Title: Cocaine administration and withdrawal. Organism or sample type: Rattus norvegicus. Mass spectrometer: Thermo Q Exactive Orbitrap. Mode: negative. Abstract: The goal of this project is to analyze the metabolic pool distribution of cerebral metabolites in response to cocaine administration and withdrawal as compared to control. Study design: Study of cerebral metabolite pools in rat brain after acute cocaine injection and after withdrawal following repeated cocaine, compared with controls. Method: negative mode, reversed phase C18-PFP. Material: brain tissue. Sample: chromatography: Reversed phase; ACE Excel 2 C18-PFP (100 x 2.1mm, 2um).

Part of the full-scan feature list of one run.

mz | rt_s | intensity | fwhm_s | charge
910.4 | 357 | 1.1e4 | 2 | -
671.6 | 357 | 9.1e3 | 5 | -
995.8 | 357 | 8.7e3 | 5 | -
865.5 | 357 | 8.5e3 | 7 | -
724.5 | 357 | 8.2e3 | 5 | -
830.3 | 357 | 7.8e3 | 5 | -
189.0 | 357 | 7.1e3 | 11 | -
802.8 | 357 | 7.0e3 | 3 | -
163.1 | 357 | 5.6e3 | 5 | -
425.4 | 357 | 5.6e3 | 2 | -
695.7 | 357 | 5.3e3 | 6 | -
914.4 | 357 | 2.5e4 | 6 | -
981.9 | 357 | 1.8e4 | 5 | -
301.3 | 357 | 1.5e4 | 2 | -
945.2 | 357 | 1.4e4 | 7 | -
730.6 | 357 | 1.1e4 | 5 | -
405.3 | 357 | 1.0e4 | 4 | -
375.2 | 357 | 9.9e3 | 4 | -
667.5 | 357 | 9.2e3 | 7 | -
856.2 | 357 | 8.7e3 | 5 | -
931.3 | 357 | 8.4e3 | 5 | -
999.1 | 357 | 8.4e3 | 4 | -
663.8 | 357 | 8.4e3 | 9 | -
600.6 | 357 | 5.7e3 | 8 | -
748.0 | 357 | 5.3e3 | 5 | -
376.3 | 358 | 3.2e4 | 4 | -
861.4 | 358 | 3.1e4 | 5 | -
895.0 | 358 | 3.0e4 | 9 | -
915.3 | 358 | 2.9e4 | 21 | -
409.4 | 358 | 2.8e4 | 4 | -
299.3 | 358 | 2.7e4 | 2 | 1
980.1 | 358 | 2.6e4 | 9 | -
742.7 | 358 | 2.1e4 | 6 | -
978.4 | 358 | 2.1e4 | 3 | -
691.6 | 358 | 1.9e4 | 2 | -
976.0 | 358 | 1.7e4 | 6 | -
918.2 | 358 | 1.7e4 | 4 | -
973.3 | 358 | 1.7e4 | 3 | -
911.3 | 358 | 1.5e4 | 11 | -
339.3 | 358 | 1.4e4 | 2 | -
